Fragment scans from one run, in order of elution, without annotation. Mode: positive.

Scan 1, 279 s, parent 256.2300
239.1754 10
238.1833 100
224.1869 3
196.1259 3
143.1500 37
141.1237 4

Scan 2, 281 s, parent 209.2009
192.2058 5
191.0998 100
182.2045 21
180.0901 5
177.0302 3
167.1371 12
166.1574 7
163.1666 11
151.0703 36
149.0984 98
139.1318 17
109.0697 11
85.0764 5

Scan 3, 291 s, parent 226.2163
208.1860 100
197.9588 13
191.2136 18
184.2148 23
180.2173 9
166.0903 42
155.0651 12
151.8353 11
142.9899 12
128.8627 9
116.0320 15
98.0706 16
95.0446 15

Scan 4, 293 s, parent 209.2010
193.1083 5
191.0883 100
188.8794 9
182.1874 39
181.1390 8
167.0693 28
165.1968 6
151.1565 24
149.0539 66
139.1703 57
136.9390 18
121.0159 7

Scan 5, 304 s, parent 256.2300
256.2270 100
238.2165 29
230.8829 1
228.2325 1
214.9535 3
169.1223 1
168.1384 2
156.1367 1
143.1430 32
141.1274 4
98.9749 3

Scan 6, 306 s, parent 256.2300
239.1856 8
238.2439 100
228.2659 7
198.0594 2
88.1167 27

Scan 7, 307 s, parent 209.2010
193.1228 3
191.1574 100
181.0843 7
177.1699 13
167.0288 35
165.2007 27
151.1778 28
148.9312 46
147.1158 4
137.1486 14
131.0049 14
127.1115 9
124.9617 16
124.0818 14
109.0224 10
85.0715 5

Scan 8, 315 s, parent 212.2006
195.1836 5
194.2308 38
169.2131 12
167.1317 7
166.1555 5
154.1933 41
153.1802 100
147.1008 4
141.1593 43
136.0495 15
128.1732 5
126.1448 27

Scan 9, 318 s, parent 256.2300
256.2268 100
238.2164 27
228.2313 2
214.9532 3
210.2208 1
172.1691 1
169.1218 1
168.1375 1
156.1387 1
143.1429 32
141.1272 4
113.0710 1
98.9751 3

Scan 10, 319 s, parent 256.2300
239.2401 2
238.3023 100
228.2076 5
195.0887 2
156.1536 4
143.1433 32
83.1187 2

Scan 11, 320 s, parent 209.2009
191.2077 100
182.2230 38
180.9262 8
166.8196 51
163.1436 21
151.0781 9
148.9893 48
139.1158 36
137.9389 4
134.9398 10
125.1614 4
109.0236 5
81.0901 6

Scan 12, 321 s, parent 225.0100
208.1920 9
207.1582 100
201.0135 6
196.9302 11
189.9021 10
183.2253 13
180.8778 9
179.1934 18
173.0951 7
171.1832 17
165.0603 31
153.0098 13
149.1977 8
147.1882 6
139.1375 9
128.0970 15
123.1017 10
114.0694 7
104.9301 9
101.0850 6

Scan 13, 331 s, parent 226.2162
209.2262 5
208.1932 100
185.1008 5
171.0945 10
167.1172 58
166.1116 47
156.1293 8
155.0783 45
148.1320 8
142.0875 10
141.1693 53
127.1683 6
126.0953 66
125.1528 6
123.0170 14

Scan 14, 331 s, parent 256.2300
256.2268 100
238.2164 29
214.9543 2
210.2211 1
169.1222 1
168.1383 2
143.1429 34
141.1266 2
123.1166 1
116.1074 1
98.9751 3

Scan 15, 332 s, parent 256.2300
239.1544 7
238.1922 100
213.0961 3
143.0942 45

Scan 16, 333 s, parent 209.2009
204.8733 5
192.1593 3
191.1447 100
183.1595 3
168.1533 5
167.0239 41
164.0916 5
152.1198 5
151.1685 5
149.0465 58
141.1183 6
140.1114 6
139.0327 45
135.1721 9
133.1099 15
121.8712 4

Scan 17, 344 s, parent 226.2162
208.2428 100
184.1358 24
180.1312 4
167.1732 54
156.1423 5
153.1332 5
148.8432 7
140.1868 14
98.1294 3

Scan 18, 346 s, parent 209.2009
192.2473 4
190.9427 93
182.2047 43
167.0896 50
153.1115 4
149.1358 100
139.1458 28
126.1075 6
106.9729 3
96.9368 3

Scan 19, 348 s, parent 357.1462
340.1474 23
339.3767 88
326.2970 24
315.1339 67
313.0285 44
311.1895 53
301.2610 19
299.9896 19
296.9973 61
276.0229 12
275.1124 21
265.1938 15
257.2511 12
255.1458 18
245.1688 20
231.1750 19
213.0465 17
199.0432 55
181.8522 18
180.9488 100
155.0184 30
127.1108 15

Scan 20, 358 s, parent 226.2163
209.2563 14
208.2661 59
198.0718 10
193.2108 10
192.2422 10
167.1828 100
166.1703 46
150.1678 8
140.1847 30
138.1306 4
137.1671 10
127.1142 7
123.0847 15
98.0852 5

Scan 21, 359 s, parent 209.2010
191.1595 100
190.1919 8
177.1862 3
173.1134 6
167.1433 21
163.0738 3
151.1529 10
150.1578 3
149.0364 40
139.1505 26
128.9491 4
120.8572 3
100.0901 6

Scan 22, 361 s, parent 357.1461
341.2871 11
339.3792 63
330.9161 21
325.2744 28
315.1494 12
307.3670 13
301.3376 31
299.1466 44
297.1946 100
281.0115 11
273.0674 15
272.0030 17
271.0326 12
268.9757 13
259.1653 10
257.1814 14
255.2680 10
251.1345 11
231.2046 30
228.8232 29
201.2071 8
105.0687 12

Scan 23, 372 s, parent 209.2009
192.1771 4
191.0986 100
182.1842 38
173.1995 3
167.0968 44
151.1444 14
150.1594 4
148.9914 60
139.0969 35
135.1207 6
124.1109 7
121.0955 4
113.0769 4
99.0615 5

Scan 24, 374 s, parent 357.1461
348.7995 10
341.1917 13
340.3506 19
339.3065 100
332.8623 5
330.9741 20
325.1659 8
317.0815 9
299.0897 33
297.7721 51
283.1866 11
281.3354 11
277.0032 6
271.9986 7
267.2070 8
256.9924 13
245.1850 18
217.2615 7
181.0020 24
173.0571 5
128.9588 12
122.1521 5

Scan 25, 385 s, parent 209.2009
192.0551 11
191.1340 100
180.0748 5
173.1222 10
167.1072 77
165.1513 13
153.1176 10
152.1592 5
151.1403 25
149.0627 95
140.1227 3
139.1778 76
122.0727 6
120.8910 7
100.1074 11
83.0723 2

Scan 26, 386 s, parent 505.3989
505.3951 27
497.3540 15
496.7280 55
488.3810 20
487.4004 49
486.6908 8
469.4037 22
463.1357 16
460.9630 19
447.0249 100
445.7999 10
445.1199 27
443.3480 8
429.0142 8
421.0381 17
393.0811 11
384.1752 10
377.4066 10
372.2469 10
371.1505 22
327.3503 15
283.1848 10

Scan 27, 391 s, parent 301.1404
284.2232 100
283.1499 77
274.2028 32
265.2587 24
260.8411 18
259.9205 41
259.1161 82
257.2941 16
255.2450 60
245.1953 42
242.9816 72
242.2505 16
241.1211 51
231.2108 26
223.0709 31
213.2052 22
201.1622 29
187.0402 16
169.1428 23
161.0525 24
128.8927 19
119.0473 17

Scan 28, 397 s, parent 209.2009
191.1406 100
182.2258 43
167.0773 27
166.1819 5
165.1848 2
152.0816 4
151.1870 4
149.0556 70
139.0424 12
132.9320 4
124.0832 3

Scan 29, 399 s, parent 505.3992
497.0592 39
496.0740 10
488.4213 23
487.3843 62
483.0769 12
473.4413 11
469.2922 15
463.9802 25
463.1891 12
461.3517 13
447.1450 100
446.1134 12
445.2514 36
423.1056 15
420.0098 15
393.2544 19
385.3567 22
372.2095 31
371.2979 45
363.9301 20
316.8092 17
273.7672 15

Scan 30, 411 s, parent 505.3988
497.4115 38
496.6824 76
488.2257 19
487.3207 72
478.9818 14
469.4025 19
465.3628 15
461.1334 19
459.3012 18
448.3989 16
447.2188 100
446.0742 19
445.1031 52
421.1844 19
412.1265 15
393.0642 39
388.1224 15
387.1027 26
385.1776 17
384.4052 24
371.2186 69
364.1677 30

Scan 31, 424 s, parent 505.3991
496.9853 91
488.4177 43
487.3693 75
477.3030 10
474.8824 10
463.3157 11
460.7395 9
459.3332 18
456.0864 13
447.2486 100
421.0849 10
420.0493 34
412.0450 9
392.8581 16
385.1216 19
371.1581 58
369.0737 10
362.1740 9
357.1722 9
351.2090 11
341.7724 22
319.6551 12

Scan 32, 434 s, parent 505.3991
497.4358 25
496.7452 100
488.3462 57
487.3250 73
469.5759 14
463.5647 14
460.8466 31
448.2265 20
447.1965 93
445.1050 51
438.0891 14
433.1941 13
423.2666 18
421.0348 27
419.3244 14
412.3159 14
393.6834 40
384.8419 23
384.2372 28
370.8893 34
227.9246 16
177.0999 18

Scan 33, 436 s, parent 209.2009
191.1051 100
182.1803 39
181.1317 4
179.9885 3
167.0723 45
166.1411 7
153.2026 13
152.0859 9
151.1658 10
149.0473 68
139.0903 42
126.1484 4
124.1331 5
123.1267 4

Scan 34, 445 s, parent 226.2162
208.1833 28
193.9734 10
193.2410 8
190.2238 5
184.2266 10
180.1245 3
176.0461 7
169.0064 5
168.0657 19
167.0571 45
166.1366 64
156.1660 25
155.1751 6
148.9391 4
141.1636 25
138.1230 4
136.1267 4
127.1087 11
124.1179 6
81.0895 7
72.0760 100

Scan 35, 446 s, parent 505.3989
505.4053 14
498.9567 22
497.3875 27
496.6834 79
487.2416 54
483.0420 16
475.3398 12
461.0986 34
448.1091 13
447.1939 100
445.0310 15
421.0328 29
417.3969 18
393.4640 12
392.7825 23
387.8577 23
371.0259 22
363.7477 23
341.7886 27
335.0479 18
251.8396 13
199.1549 18

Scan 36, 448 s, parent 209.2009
206.2116 6
191.1039 100
180.1267 6
167.1853 42
150.0289 17
148.9611 71
147.1304 2
107.1183 6

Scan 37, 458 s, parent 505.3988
499.2023 14
496.8092 100
488.2452 18
487.1671 64
469.0820 7
461.7043 8
460.7975 23
449.4341 9
447.1271 52
445.9927 11
445.1052 43
441.7739 9
437.0204 9
422.8766 23
420.0620 20
407.2049 7
385.2158 10
344.9339 19
343.9776 7
283.0462 8
250.1175 6
221.2341 14

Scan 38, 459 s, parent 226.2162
209.2048 24
208.1786 31
198.0448 22
194.2096 23
192.0677 10
185.1284 16
184.0956 10
180.0051 11
169.1790 10
167.1396 50
166.1283 100
160.0122 5
154.1604 56
150.1038 33
147.9904 7
141.0020 57
140.0856 74
126.0632 16
115.0410 11
110.1177 7

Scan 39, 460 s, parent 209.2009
191.0935 100
182.2054 68
167.1174 8
153.1719 7
152.1685 10
151.0614 15
149.0323 82
139.1766 31
121.0336 9
110.0737 3

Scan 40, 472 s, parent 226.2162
208.9883 21
208.2041 100
198.9449 5
194.0823 7
193.1497 10
191.0992 5
190.1907 5
187.0403 4
184.0935 8
181.9322 5
180.0385 14
168.0728 4
167.2144 71
166.1605 34
155.0874 19
143.1078 4
140.1773 43
128.8724 3
126.1048 26
122.0605 4
85.0995 13

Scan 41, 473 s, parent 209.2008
191.1169 83
190.0759 4
182.2206 59
173.1161 2
167.8132 4
167.1091 43
165.2030 12
163.1140 4
153.0750 11
151.0917 23
149.0672 100
140.1658 3
139.0677 27
138.0617 2
126.1369 3
125.0072 9
123.9601 5
121.0033 20
111.0346 4
101.0283 4
100.1340 17
99.0337 7

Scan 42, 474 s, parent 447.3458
440.6909 7
439.8695 20
439.1629 47
432.0408 12
431.1860 4
430.4305 5
390.9392 9
390.0568 7
389.0573 5
376.3632 5
366.2342 5
363.8965 4
363.0121 17
308.2014 25
307.1448 19
290.0324 71
289.0188 77
149.0146 8
142.0463 42
141.0447 100
128.9686 9
85.1043 28

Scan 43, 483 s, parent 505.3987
505.4031 12
496.9950 100
488.3525 10
487.4489 40
477.7358 7
470.4265 7
469.3355 8
466.8156 9
464.2046 6
461.3856 6
447.9541 8
446.8871 44
445.1664 32
429.2186 9
420.2307 17
412.1699 15
392.8401 19
372.1737 6
371.1617 17
330.3440 7
329.2292 29
207.8254 9

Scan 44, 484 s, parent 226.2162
209.1720 48
208.1563 100
193.0686 13
185.1610 11
184.1972 12
181.1389 20
168.2155 45
167.1745 42
154.1155 25
152.1334 4
149.9012 11
141.0720 56
136.1313 6
129.0312 6
126.1273 8
123.1126 6
113.1481 8
109.0923 11

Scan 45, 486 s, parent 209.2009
191.1090 100
177.0771 5
173.0113 3
167.1282 33
153.1683 4
151.1188 26
149.0773 54
128.9881 3
121.1191 8
113.0574 2
99.1065 7
83.0919 5
58.9861 6

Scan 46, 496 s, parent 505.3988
497.4718 21
496.7797 100
493.9428 11
488.3029 11
487.3938 14
463.1561 5
447.1855 29
446.3098 5
445.3176 18
422.8301 5
421.1230 7
414.2752 6
393.0754 5
384.9851 5
384.2585 9
371.2780 7
369.1046 6
363.6794 6
342.0649 5
329.1805 55
251.8378 6
221.1247 5

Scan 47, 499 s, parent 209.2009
194.1541 6
192.1867 14
191.1371 100
182.1786 24
177.1760 4
173.2099 6
167.1208 21
165.1505 4
153.0304 18
151.1344 20
148.9930 69
139.1497 29
135.0486 6
127.0987 4
122.1232 4
121.0706 4
107.0915 7
98.9815 8
89.0725 3
65.0126 5

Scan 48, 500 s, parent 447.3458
432.1404 19
431.3702 15
430.2831 21
420.3563 6
412.2268 9
406.7870 7
390.1604 19
389.0524 10
388.0098 5
366.1783 5
364.2974 6
363.0799 26
348.1846 6
308.2899 50
307.3006 14
290.2011 100
288.9947 49
149.1102 14
141.1082 79
134.0967 5
129.0461 6
99.1030 26

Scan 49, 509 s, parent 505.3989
496.9241 100
493.7380 7
488.3016 5
487.2579 7
483.0159 3
465.1983 3
463.0800 4
461.0256 5
459.2309 4
447.2968 18
446.0852 4
445.1047 10
443.3285 3
423.1990 7
420.1184 4
399.9582 4
393.0192 5
385.0494 5
371.2300 5
364.0482 6
329.2370 18
321.1961 6

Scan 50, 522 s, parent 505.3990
496.9012 100
488.1890 4
487.1631 11
478.9991 2
461.0206 5
447.1251 6
445.2735 4
420.0908 3
415.2458 2
392.7510 4
371.9378 2
341.9727 3
329.2432 15
252.0699 3

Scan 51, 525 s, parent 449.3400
440.6604 10
433.1635 17
432.3628 22
431.3619 100
408.3047 9
407.2655 12
393.1575 8
392.3213 15
391.1792 25
390.2985 12
389.2780 22
379.4186 14
365.6751 8
365.0081 8
364.1464 10
308.2615 7
291.1414 37
290.1915 46
142.1754 32
141.0595 41
129.0506 17
99.1307 19

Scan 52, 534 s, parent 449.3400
440.4524 9
432.8956 8
431.3344 100
408.0089 28
391.1919 62
389.2600 32
364.1651 13
362.2700 9
343.2257 8
321.0458 14
309.1149 14
308.2589 15
299.2503 16
291.1983 42
290.1338 35
289.1767 16
239.1251 18
205.2443 13
150.0354 13
142.0764 17
141.1241 19
129.0025 15

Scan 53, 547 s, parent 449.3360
441.1407 36
440.2728 19
433.1734 42
432.3462 46
431.2841 100
406.1603 12
405.1230 19
391.0665 64
389.4462 40
385.4263 14
367.9908 12
364.1976 12
352.9607 17
316.0227 14
308.0591 12
291.1823 16
290.3159 20
208.1059 11
167.0945 13
128.9336 22
100.0574 20
85.1103 11

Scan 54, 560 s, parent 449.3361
441.2658 12
440.4431 23
438.6603 14
433.2934 13
431.3028 100
419.2141 22
413.3505 14
392.0172 13
391.2185 48
389.3240 33
367.0591 24
313.3127 18
291.2273 59
290.2430 33
289.2588 17
273.2635 13
239.2717 14
223.2463 11
177.1797 11
141.1447 45
129.0771 33
85.1093 15

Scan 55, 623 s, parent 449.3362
440.9070 14
438.4091 13
433.2213 34
432.3629 9
431.4294 100
426.2867 13
413.0262 11
408.2756 15
405.2289 16
389.3415 28
386.9757 27
377.2469 12
367.0907 31
364.2157 13
339.3731 11
332.2870 20
308.2383 19
291.1941 47
290.3022 47
193.2286 9
149.1325 15
128.9754 34

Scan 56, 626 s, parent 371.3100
355.0695 15
300.2628 3
285.0096 8
268.2649 3
266.9998 5
147.0650 18
133.0854 8
129.0544 100
128.9531 8
113.0604 3
111.0438 78
101.0593 28

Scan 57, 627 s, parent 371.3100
355.0162 14
353.2478 2
268.2340 2
259.0922 100
241.0952 27
147.0446 27
128.9881 36
111.0605 8

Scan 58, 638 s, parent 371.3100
355.0705 13
285.0076 6
267.0002 3
184.0562 3
147.0651 19
133.0855 7
129.0543 100
128.9535 7
111.0438 75
101.0593 24

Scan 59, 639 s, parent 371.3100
355.0543 18
259.1453 100
241.1503 30
147.0105 30
128.9681 39
111.0655 7

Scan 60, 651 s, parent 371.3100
355.0698 13
353.1067 2
335.3957 2
329.3325 3
308.9983 3
285.0097 7
268.2598 3
266.9985 3
264.0099 2
244.7604 2
147.0649 15
133.0854 4
129.0544 100
128.9530 9
111.0437 67
101.0594 27

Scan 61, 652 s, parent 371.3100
355.0905 16
353.3385 4
259.1892 100
241.1269 33
147.0311 37
129.0081 48
111.0804 7

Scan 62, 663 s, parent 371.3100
355.0688 14
285.0103 9
283.1758 3
268.2644 4
266.9996 4
164.1228 3
147.0651 19
133.0854 4
129.0543 100
128.9532 10
111.0437 77
101.0593 24

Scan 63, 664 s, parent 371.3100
355.1570 17
353.4305 2
259.1485 100
241.1229 29
147.0242 36
129.0307 44
111.0455 9
101.0567 2

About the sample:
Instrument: LTQ Velos ETD
Study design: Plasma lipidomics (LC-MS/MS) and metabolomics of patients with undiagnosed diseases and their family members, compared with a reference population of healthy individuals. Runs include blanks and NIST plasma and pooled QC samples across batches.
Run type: blank
Method: LC-MS/MS lipidomics, positive mode
Title: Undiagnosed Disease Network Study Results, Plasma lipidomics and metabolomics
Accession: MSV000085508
